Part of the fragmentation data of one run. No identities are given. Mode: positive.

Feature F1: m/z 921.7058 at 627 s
No.;mass/charge;Abund
1;158.9734;9
2;216.9294;10
3;226.9495;16
4;784.4811;19
5;785.4969;12
6;792.4413;9
7;792.5030;7
8;793.5006;8
9;851.6746;7
10;921.7020;100

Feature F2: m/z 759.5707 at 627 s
No.;mass/charge;Abund
1;146.0012;9
2;158.9688;10
3;164.0113;18
4;184.0743;16
5;226.9484;22
6;621.4802;21
7;621.5218;11
8;647.4509;22
9;648.4531;10
10;759.5638;100

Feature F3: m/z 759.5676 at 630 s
No.;mass/charge;Abund
1;164.0134;35
2;184.0747;11
3;216.9228;18
4;226.9516;23
5;313.2713;14
6;621.4865;21
7;647.4625;19
8;648.4476;13
9;719.4713;15
10;759.5751;100

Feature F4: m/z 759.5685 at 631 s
No.;mass/charge;Abund
1;164.0151;45
2;184.0768;11
3;216.9295;13
4;226.9512;50
5;463.2147;11
6;621.4302;10
7;621.4847;40
8;647.4479;32
9;719.4514;19
10;759.5700;100

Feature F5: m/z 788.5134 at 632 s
No.;mass/charge;Abund
1;164.0120;100
2;184.0757;24
3;339.2870;23
4;645.4885;33
5;647.4933;50
6;648.5047;24
7;649.5083;54
8;743.4565;25
9;785.4890;24
10;788.5192;30

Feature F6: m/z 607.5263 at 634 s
No.;mass/charge;Abund
1;158.9311;2
2;200.9555;14
3;262.2470;2
4;264.2728;4
5;336.9307;2
6;397.1752;2
7;589.3589;2
8;604.5696;2
9;605.5372;2
10;607.5204;100

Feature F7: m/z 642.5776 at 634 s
No.;mass/charge;Abund
1;226.9566;1
2;264.2730;1
3;339.2699;1
4;339.3003;1
5;624.5749;1
6;639.4827;1
7;639.5562;3
8;640.4108;1
9;640.5572;3
10;642.5752;100

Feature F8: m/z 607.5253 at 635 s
No.;mass/charge;Abund
1;134.9989;3
2;158.9636;2
3;200.9544;15
4;216.9166;2
5;226.9431;2
6;236.2354;2
7;264.2688;3
8;604.0831;1
9;605.4802;1
10;607.5247;100

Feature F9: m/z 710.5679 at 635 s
No.;mass/charge;Abund
1;470.3732;15
2;471.3772;3
3;642.4402;6
4;642.5766;100
5;643.4268;3
6;643.4828;7
7;643.5812;47
8;644.4808;4
9;644.5437;6
10;644.5884;16

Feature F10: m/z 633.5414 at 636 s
No.;mass/charge;Abund
1;158.9673;6
2;226.9521;20
3;294.9422;1
4;362.9391;2
5;433.3419;1
6;631.4644;2
7;631.5410;2
8;633.5429;100

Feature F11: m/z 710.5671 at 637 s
No.;mass/charge;Abund
1;200.9483;3
2;469.3557;4
3;470.3698;15
4;471.3760;6
5;642.4774;7
6;642.5765;100
7;643.4704;5
8;643.5838;39
9;644.4578;3
10;644.5648;8

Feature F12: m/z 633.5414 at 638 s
No.;mass/charge;Abund
1;158.9680;13
2;200.9521;2
3;226.9543;32
4;236.9980;2
5;362.9266;2
6;631.5582;1
7;633.5392;100

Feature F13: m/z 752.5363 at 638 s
No.;mass/charge;Abund
1;226.9562;3
2;616.5597;100
3;617.5663;48
4;618.5729;10
5;709.3798;66
6;710.3798;28
7;711.2595;4
8;711.3778;34
9;712.3785;12
10;750.4055;4

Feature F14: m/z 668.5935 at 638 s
No.;mass/charge;Abund
1;189.1683;1
2;200.9546;4
3;226.9524;5
4;264.2705;2
5;301.1437;2
6;311.2946;4
7;327.2227;2
8;668.5918;100

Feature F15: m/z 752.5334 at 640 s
No.;mass/charge;Abund
1;184.0751;9
2;616.4359;7
3;616.5592;100
4;617.5635;34
5;618.5659;10
6;709.2551;5
7;709.3795;68
8;710.3820;41
9;711.3763;32
10;712.3704;12

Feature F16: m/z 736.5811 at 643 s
No.;mass/charge;Abund
1;200.9544;20
2;226.9520;35
3;278.2867;10
4;313.2731;8
5;361.2668;10
6;470.3242;8
7;470.3704;11
8;668.5878;100
9;669.5364;17
10;669.5875;43

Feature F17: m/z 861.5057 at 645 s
No.;mass/charge;Abund
1;167.9821;22
2;226.9533;36
3;542.4919;36
4;666.4654;31
5;667.4764;17
6;725.5588;23
7;726.5601;20
8;792.4934;100
9;793.4985;52
10;794.4930;19

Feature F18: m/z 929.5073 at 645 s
No.;mass/charge;Abund
1;167.9785;14
2;216.9242;12
3;226.9529;30
4;666.4796;24
5;725.5143;15
6;725.5609;35
7;792.2773;12
8;792.4899;100
9;793.4999;40
10;794.5198;15

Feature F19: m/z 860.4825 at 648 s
No.;mass/charge;Abund
1;167.9846;13
2;226.9508;21
3;542.4724;18
4;666.4799;27
5;667.4869;18
6;725.5620;26
7;726.5392;16
8;792.4899;100
9;793.4941;53
10;794.4947;18

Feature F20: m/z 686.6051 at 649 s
No.;mass/charge;Abund
1;158.9698;6
2;216.9337;5
3;218.9247;6
4;226.9526;4
5;616.4495;6
6;616.5582;71
7;617.5598;42
8;618.5590;7
9;619.5197;6
10;686.6060;100

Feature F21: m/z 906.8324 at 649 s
No.;mass/charge;Abund
1;158.9705;8
2;226.9542;100
3;294.9469;18
4;362.9221;39
5;430.9111;27
6;498.9120;11
7;566.8574;10
8;642.5702;6
9;767.5195;8
10;835.5083;8

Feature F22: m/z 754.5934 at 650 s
No.;mass/charge;Abund
1;184.0748;13
2;270.9700;4
3;616.5630;38
4;617.5694;18
5;686.6025;100
6;687.6129;47
7;688.6319;17
8;710.3925;8
9;711.3760;13
10;712.3904;8

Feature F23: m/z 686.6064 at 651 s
No.;mass/charge;Abund
1;95.0959;2
2;135.0078;2
3;226.9571;2
4;616.5519;18
5;617.4908;2
6;617.5595;9
7;618.5796;2
8;619.5327;4
9;620.5284;3
10;686.6054;100

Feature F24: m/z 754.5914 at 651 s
No.;mass/charge;Abund
1;184.0759;5
2;226.9577;5
3;616.5651;16
4;617.5591;6
5;686.4433;4
6;686.6022;100
7;687.6080;49
8;688.6232;23
9;689.6278;5
10;711.3885;6

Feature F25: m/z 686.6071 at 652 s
No.;mass/charge;Abund
1;158.9649;3
2;280.9863;2
3;317.1789;2
4;616.4437;2
5;616.5650;16
6;617.5689;10
7;618.5657;3
8;619.5186;5
9;620.5457;2
10;686.6049;100

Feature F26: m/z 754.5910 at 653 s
No.;mass/charge;Abund
1;184.0757;10
2;616.5594;12
3;617.5699;7
4;619.5314;7
5;686.6064;100
6;687.5071;5
7;687.6048;42
8;688.6190;38
9;689.6121;10
10;711.3878;5

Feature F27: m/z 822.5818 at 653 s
No.;mass/charge;Abund
1;158.9405;3
2;158.9701;11
3;226.9536;8
4;686.6067;100
5;687.6079;48
6;688.6204;31
7;689.6210;10
8;690.6060;3
9;819.4987;3
10;820.6243;3

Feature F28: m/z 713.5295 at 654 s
No.;mass/charge;Abund
1;158.9702;6
2;343.1858;18
3;642.5679;14
4;643.5888;15
5;644.5815;11
6;645.4510;17
7;645.5472;100
8;646.5435;41
9;647.5462;10
10;711.5287;10

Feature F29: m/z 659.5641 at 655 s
No.;mass/charge;Abund
1;306.9029;4
2;361.9886;4
3;656.5912;5
4;657.5325;5
5;657.5980;7
6;659.5577;100

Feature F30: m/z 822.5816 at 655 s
No.;mass/charge;Abund
1;158.9618;10
2;226.9510;8
3;686.4174;4
4;686.4765;7
5;686.6066;100
6;687.5996;42
7;688.5026;4
8;688.6239;39
9;689.6387;10
10;819.5273;5

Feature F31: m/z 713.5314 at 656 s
No.;mass/charge;Abund
1;226.9483;10
2;343.1896;19
3;642.5796;9
4;643.5882;7
5;644.5917;6
6;645.4576;9
7;645.5443;100
8;646.5446;39
9;647.5442;16
10;711.5321;9

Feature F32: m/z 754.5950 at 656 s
No.;mass/charge;Abund
1;158.9681;8
2;184.0762;16
3;616.5651;12
4;617.5692;6
5;618.5798;14
6;686.6060;100
7;687.6188;45
8;688.6277;42
9;689.6236;18
10;711.3781;8

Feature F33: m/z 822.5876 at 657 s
No.;mass/charge;Abund
1;124.9444;6
2;158.9657;11
3;167.9830;6
4;184.0753;6
5;226.9564;16
6;686.4638;6
7;686.6079;100
8;687.6146;42
9;688.6219;42
10;689.6133;24

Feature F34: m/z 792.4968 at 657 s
No.;mass/charge;Abund
1;164.0133;20
2;167.9828;30
3;542.4944;20
4;647.5020;15
5;656.5889;28
6;657.5946;13
7;666.4784;20
8;667.4945;12
9;725.5541;18
10;792.4938;100

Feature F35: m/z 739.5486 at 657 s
No.;mass/charge;Abund
1;226.9469;11
2;313.2499;9
3;599.4955;18
4;670.6139;19
5;671.4650;19
6;671.5569;100
7;672.4578;9
8;672.5391;32
9;672.5737;42
10;673.5594;19

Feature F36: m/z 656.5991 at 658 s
No.;mass/charge;Abund
1;158.9673;2
2;159.1373;2
3;200.9556;4
4;218.9210;2
5;226.9633;3
6;249.9097;2
7;599.5443;3
8;653.5390;5
9;654.6450;3
10;656.5955;100

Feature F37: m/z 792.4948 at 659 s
No.;mass/charge;Abund
1;167.9811;46
2;542.4860;29
3;647.4991;15
4;656.5925;75
5;657.5947;38
6;666.4861;30
7;667.4684;15
8;725.5605;24
9;726.5592;16
10;792.4948;100

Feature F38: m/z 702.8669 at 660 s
No.;mass/charge;Abund
1;158.9689;16
2;184.0757;100
3;185.0807;5
4;226.9551;57
5;294.9359;2
6;331.1880;2
7;362.9284;4
8;430.9143;3
9;631.5668;4

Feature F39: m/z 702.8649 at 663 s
No.;mass/charge;Abund
1;158.9692;16
2;184.0269;3
3;184.0764;100
4;185.0805;7
5;226.9542;50
6;294.9401;3
7;335.1785;3
8;362.9267;6
9;631.5728;4
10;632.5814;3

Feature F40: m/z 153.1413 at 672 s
No.;mass/charge;Abund
1;96.0791;7
2;125.1113;13
3;153.1417;100

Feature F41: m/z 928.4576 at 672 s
No.;mass/charge;Abund
1;158.9673;14
2;226.9566;48
3;542.4873;15
4;666.4811;22
5;725.5308;29
6;726.5597;27
7;792.4316;21
8;792.4946;100
9;793.4967;30
10;794.4851;15

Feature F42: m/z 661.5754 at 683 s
No.;mass/charge;Abund
1;158.9684;10
2;226.9465;12
3;270.8854;5
4;323.1587;8
5;349.2217;6
6;661.5732;100

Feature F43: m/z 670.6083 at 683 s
No.;mass/charge;Abund
1;129.9889;2
2;158.9662;3
3;226.9546;4
4;240.1039;1
5;311.3010;2
6;352.8942;1
7;603.5345;2
8;668.7209;1
9;670.6077;100

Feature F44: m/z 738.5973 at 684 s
No.;mass/charge;Abund
1;158.9660;3
2;470.3685;4
3;599.5060;2
4;670.4495;4
5;670.6061;100
6;671.4276;2
7;671.4771;4
8;671.6102;51
9;672.6125;12
10;673.6318;4

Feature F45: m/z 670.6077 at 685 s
No.;mass/charge;Abund
1;158.9688;1
2;670.6075;100

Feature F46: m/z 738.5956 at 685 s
No.;mass/charge;Abund
1;670.6082;100
2;671.6082;48
3;672.6116;10

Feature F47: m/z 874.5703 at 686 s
No.;mass/charge;Abund
1;158.9651;100
2;226.8980;5
3;226.9506;98
4;228.9588;5
5;670.5153;4
6;670.6136;34
7;671.5457;5
8;671.6122;14
9;672.6277;5
10;810.5011;5

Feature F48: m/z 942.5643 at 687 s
No.;mass/charge;Abund
1;158.9675;33
2;226.8872;2
3;226.9518;100
4;227.9594;3
5;228.9382;2
6;294.9390;9
7;670.6008;15
8;671.6164;6
9;672.5987;2

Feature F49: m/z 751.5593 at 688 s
No.;mass/charge;Abund
1;109.1068;3
2;279.2640;3
3;383.2163;100
4;384.1716;6
5;384.2197;33
6;385.2069;6
7;385.2630;15
8;386.2755;5
9;670.6158;5
10;751.5634;53

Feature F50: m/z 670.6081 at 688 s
No.;mass/charge;Abund
1;670.6071;100

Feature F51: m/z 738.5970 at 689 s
No.;mass/charge;Abund
1;670.4260;2
2;670.6072;100
3;671.4802;3
4;671.6104;48
5;672.6129;12

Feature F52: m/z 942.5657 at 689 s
No.;mass/charge;Abund
1;158.9671;31
2;226.9063;5
3;226.9527;100
4;227.9546;3
5;294.9347;11
6;670.5363;3
7;670.6061;15
8;671.6069;7

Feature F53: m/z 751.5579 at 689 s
No.;mass/charge;Abund
1;129.0635;3
2;285.1534;3
3;311.1423;3
4;366.1973;4
5;383.2139;100
6;384.2155;15
7;385.2265;8
8;385.2685;9
9;709.3597;5
10;751.5607;36

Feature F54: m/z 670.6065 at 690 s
No.;mass/charge;Abund
1;670.3591;1
2;670.6066;100

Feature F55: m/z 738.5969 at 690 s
No.;mass/charge;Abund
1;670.6072;100
2;671.4886;4
3;671.6107;52
4;672.6151;12

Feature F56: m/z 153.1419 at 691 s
No.;mass/charge;Abund
1;96.0901;20
2;111.0992;11
3;125.1091;14
4;137.1112;5
5;153.1416;100

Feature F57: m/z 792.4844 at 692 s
No.;mass/charge;Abund
1;164.0133;24
2;167.9803;25
3;184.0753;19
4;185.9902;19
5;542.4937;29
6;647.4952;18
7;649.5088;20
8;666.4825;47
9;725.5610;21
10;792.4929;100

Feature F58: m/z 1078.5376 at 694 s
No.;mass/charge;Abund
1;158.9651;9
2;226.9531;100
3;227.9565;5
4;294.9443;13
5;362.9251;23
6;430.8570;2
7;430.9080;8

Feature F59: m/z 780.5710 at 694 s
No.;mass/charge;Abund
1;184.0504;6
2;184.0739;18
3;200.9551;7
4;226.9452;5
5;373.1669;4
6;644.5056;6
7;644.5927;100
8;645.6007;46
9;646.6077;11
10;670.6105;4

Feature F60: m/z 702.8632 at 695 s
No.;mass/charge;Abund
1;117.1025;2
2;158.9678;17
3;184.0754;100
4;185.0773;7
5;226.9530;67
6;227.9638;3
7;294.9346;4
8;333.2105;3
9;362.9238;6
10;430.9137;4

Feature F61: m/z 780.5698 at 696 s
No.;mass/charge;Abund
1;166.0074;4
2;184.0745;30
3;200.9483;4
4;226.9603;6
5;528.2559;6
6;644.4862;5
7;644.5931;100
8;645.5220;9
9;645.5963;50
10;646.5978;11

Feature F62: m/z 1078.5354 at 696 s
No.;mass/charge;Abund
1;158.9677;12
2;226.9524;100
3;294.9406;19
4;362.9203;13
5;430.9011;5
6;670.6057;2
7;671.6332;3
8;810.5071;3

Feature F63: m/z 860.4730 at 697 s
No.;mass/charge;Abund
1;226.9509;12
2;542.4851;21
3;666.4722;22
4;725.5413;11
5;726.5626;12
6;792.3280;10
7;792.4938;100
8;793.4880;36
9;794.4573;16
10;794.5132;14

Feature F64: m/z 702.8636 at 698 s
No.;mass/charge;Abund
1;146.9846;3
2;158.9683;20
3;184.0769;88
4;185.0733;6
5;226.9538;100
6;227.9558;4
7;294.9414;5
8;334.2179;3
9;362.9181;11
10;430.9193;3

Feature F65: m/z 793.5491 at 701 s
No.;mass/charge;Abund
1;120.9714;45
2;164.0098;64
3;167.9832;70
4;542.4958;67
5;655.4983;45
6;666.4791;60
7;667.4932;53
8;725.5636;72
9;726.5546;47
10;753.4765;100

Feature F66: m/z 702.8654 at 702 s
No.;mass/charge;Abund
1;104.1190;2
2;125.0073;4
3;158.9690;17
4;184.0747;100
5;185.0816;4
6;226.9013;4
7;226.9522;85
8;294.9286;3
9;362.9212;6
10;430.9272;3

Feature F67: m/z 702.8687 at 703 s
No.;mass/charge;Abund
1;158.9681;16
2;184.0763;88
3;185.0809;6
4;226.9531;100
5;227.9590;6
6;294.9434;7
7;362.9263;8
8;700.5776;3

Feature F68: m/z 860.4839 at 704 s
No.;mass/charge;Abund
1;146.9947;10
2;226.9581;17
3;542.4519;16
4;542.4940;13
5;666.4955;28
6;725.5549;18
7;726.5680;19
8;792.4906;100
9;793.4956;43
10;794.4792;11

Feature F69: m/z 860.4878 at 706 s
No.;mass/charge;Abund
1;167.9825;12
2;226.9558;13
3;542.4878;20
4;666.4689;22
5;725.5552;38
6;726.5627;11
7;792.4910;100
8;793.4221;14
9;793.5011;43
10;794.5084;14

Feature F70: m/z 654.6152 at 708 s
No.;mass/charge;Abund
1;158.9701;6
2;176.0706;5
3;200.9547;7
4;226.9285;8
5;226.9549;33
6;243.9439;9
7;283.2705;7
8;315.0187;5
9;330.9949;5
10;654.6074;100

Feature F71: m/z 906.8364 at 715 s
No.;mass/charge;Abund
1;158.9682;11
2;226.9516;100
3;227.9538;6
4;270.9855;5
5;294.9423;12
6;362.9247;39
7;430.9164;38
8;498.8987;10
9;509.2002;10
10;834.4968;5

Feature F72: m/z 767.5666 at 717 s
No.;mass/charge;Abund
1;146.0060;11
2;158.9697;18
3;164.0120;29
4;226.9536;100
5;279.2763;10
6;362.9262;29
7;430.9197;12
8;629.4969;19
9;699.5925;29
10;727.4647;33

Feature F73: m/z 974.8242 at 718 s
No.;mass/charge;Abund
1;158.9687;14
2;200.9561;7
3;226.9531;100
4;294.9229;9
5;362.9257;43
6;430.9145;37
7;498.8787;7
8;498.9162;14
9;566.8939;11
10;634.8846;7

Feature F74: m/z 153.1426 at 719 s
No.;mass/charge;Abund
1;96.0761;7
2;96.0873;12
3;125.1048;6
4;153.1417;100

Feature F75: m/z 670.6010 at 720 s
No.;mass/charge;Abund
1;158.9684;17
2;161.0167;6
3;226.9512;21
4;252.2691;5
5;265.2717;11
6;273.0982;5
7;329.2430;4
8;430.9155;5
9;605.4516;6
10;670.6070;100

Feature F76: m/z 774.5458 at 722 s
No.;mass/charge;Abund
1;120.9725;33
2;158.9657;13
3;200.9537;14
4;226.9518;100
5;362.9237;15
6;385.2706;42
7;386.2786;16
8;727.4569;12
9;728.4694;25
10;729.4772;19

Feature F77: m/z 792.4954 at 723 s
No.;mass/charge;Abund
1;164.0120;21
2;167.9844;18
3;184.0775;18
4;185.9919;17
5;542.4950;19
6;647.5033;13
7;666.4824;35
8;667.4851;13
9;725.5609;22
10;792.4962;100

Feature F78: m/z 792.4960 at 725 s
No.;mass/charge;Abund
1;164.0113;47
2;167.9837;42
3;542.5005;21
4;655.5046;18
5;666.4662;27
6;667.4788;25
7;725.5505;34
8;726.5628;16
9;753.4882;27
10;792.4874;100

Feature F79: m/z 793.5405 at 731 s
No.;mass/charge;Abund
1;164.0114;42
2;184.0752;42
3;542.4892;92
4;543.4918;24
5;655.5058;25
6;666.4828;100
7;667.4877;36
8;725.5540;60
9;726.5566;30
10;753.4797;40

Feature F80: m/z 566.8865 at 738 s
No.;mass/charge;Abund
1;158.9672;87
2;159.9733;6
3;160.9695;13
4;184.0770;6
5;200.9511;15
6;226.9520;100
7;227.9563;14
8;228.9564;9
9;370.9656;6
10;543.4555;8

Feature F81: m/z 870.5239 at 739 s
No.;mass/charge;Abund
1;146.9839;74
2;226.9507;26
3;619.4698;100
4;620.4646;42
5;726.5137;14
6;743.4610;64
7;744.4641;31
8;802.5290;58
9;803.5310;51
10;804.5240;14

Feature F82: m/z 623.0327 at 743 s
No.;mass/charge;Abund
1;331.9549;11
2;393.9638;26
3;413.9720;17
4;415.9740;14
5;455.9890;24
6;475.9852;19
7;477.9909;42
8;540.0061;100
9;558.0201;28
10;623.0325;98

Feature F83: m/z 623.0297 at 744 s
No.;mass/charge;Abund
1;331.9557;14
2;393.9714;18
3;413.9685;14
4;415.9693;19
5;455.9831;20
6;475.9921;27
7;477.9830;43
8;540.0054;100
9;558.0120;37
10;623.0321;94

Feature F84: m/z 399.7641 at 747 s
No.;mass/charge;Abund
1;115.9657;23
2;133.9737;32
3;151.9820;27
4;184.0771;82
5;254.0138;19
6;256.0056;100
7;256.9985;14
8;264.2693;31
9;274.0135;46
10;379.2510;10

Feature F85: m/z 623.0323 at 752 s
No.;mass/charge;Abund
1;331.9493;13
2;393.9676;28
3;413.9774;17
4;415.9697;15
5;455.9868;26
6;475.9922;23
7;477.9859;39
8;540.0018;100
9;558.0190;35
10;623.0327;89

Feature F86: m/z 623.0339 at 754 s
No.;mass/charge;Abund
1;331.9555;14
2;393.9698;20
3;413.9778;15
4;415.9734;14
5;455.9844;25
6;475.9965;27
7;477.9906;40
8;540.0059;100
9;558.0185;34
10;623.0319;87

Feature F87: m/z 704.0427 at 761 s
No.;mass/charge;Abund
1;184.0758;100
2;185.0706;3
3;186.0578;2
4;186.0816;3
5;376.0686;2
6;643.9863;15
7;644.0233;17
8;644.9977;3

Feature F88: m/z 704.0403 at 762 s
No.;mass/charge;Abund
1;184.0293;6
2;184.0758;85
3;185.0729;3
4;272.1712;2
5;414.2197;3
6;482.8663;2
7;644.0118;100
8;644.8922;2
9;645.0093;17

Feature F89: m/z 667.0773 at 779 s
No.;mass/charge;Abund
1;310.9866;5
2;488.8210;5
3;539.9946;12
4;621.9373;7
5;622.0337;100
6;623.0398;14

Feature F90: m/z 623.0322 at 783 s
No.;mass/charge;Abund
1;331.9547;14
2;393.9700;22
3;413.9752;15
4;415.9707;15
5;455.9887;22
6;475.9940;22
7;477.9907;36
8;540.0070;100
9;558.0148;35
10;623.0309;89

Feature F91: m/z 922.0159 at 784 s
No.;mass/charge;Abund
1;257.0010;3
2;294.0005;3
3;301.1163;3
4;301.1456;4
5;301.1778;3
6;363.1403;5
7;644.0153;4
8;674.5389;3
9;790.0118;4
10;922.0140;100

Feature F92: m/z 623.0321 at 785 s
No.;mass/charge;Abund
1;331.9533;14
2;393.9708;21
3;413.9788;12
4;415.9744;17
5;455.9879;21
6;475.9942;24
7;477.9885;39
8;540.0059;100
9;558.0161;33
10;623.0339;93

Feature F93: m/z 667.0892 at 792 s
No.;mass/charge;Abund
1;270.9486;6
2;373.0872;5
3;477.9797;7
4;540.0154;13
5;602.0182;8
6;621.8776;6
7;621.9368;10
8;622.0356;100
9;622.9988;13
10;623.0330;11

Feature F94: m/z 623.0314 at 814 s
No.;mass/charge;Abund
1;331.9533;14
2;393.9693;22
3;413.9754;15
4;415.9705;17
5;455.9852;19
6;475.9949;24
7;477.9899;40
8;540.0057;100
9;558.0140;31
10;623.0308;83

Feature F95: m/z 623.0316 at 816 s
No.;mass/charge;Abund
1;331.9550;15
2;393.9697;25
3;413.9731;15
4;415.9733;15
5;455.9883;25
6;475.9931;25
7;477.9908;42
8;540.0055;100
9;558.0152;35
10;623.0307;94

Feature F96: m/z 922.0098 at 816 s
No.;mass/charge;Abund
1;789.9796;3
2;915.7157;2
3;922.0124;100

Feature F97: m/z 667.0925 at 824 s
No.;mass/charge;Abund
1;266.1771;6
2;393.9746;8
3;431.8326;5
4;477.9985;6
5;540.0060;9
6;621.9091;8
7;621.9532;22
8;622.0311;100
9;623.0449;18
10;624.0526;6

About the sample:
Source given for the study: animalia
Acquired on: maXis
Preparation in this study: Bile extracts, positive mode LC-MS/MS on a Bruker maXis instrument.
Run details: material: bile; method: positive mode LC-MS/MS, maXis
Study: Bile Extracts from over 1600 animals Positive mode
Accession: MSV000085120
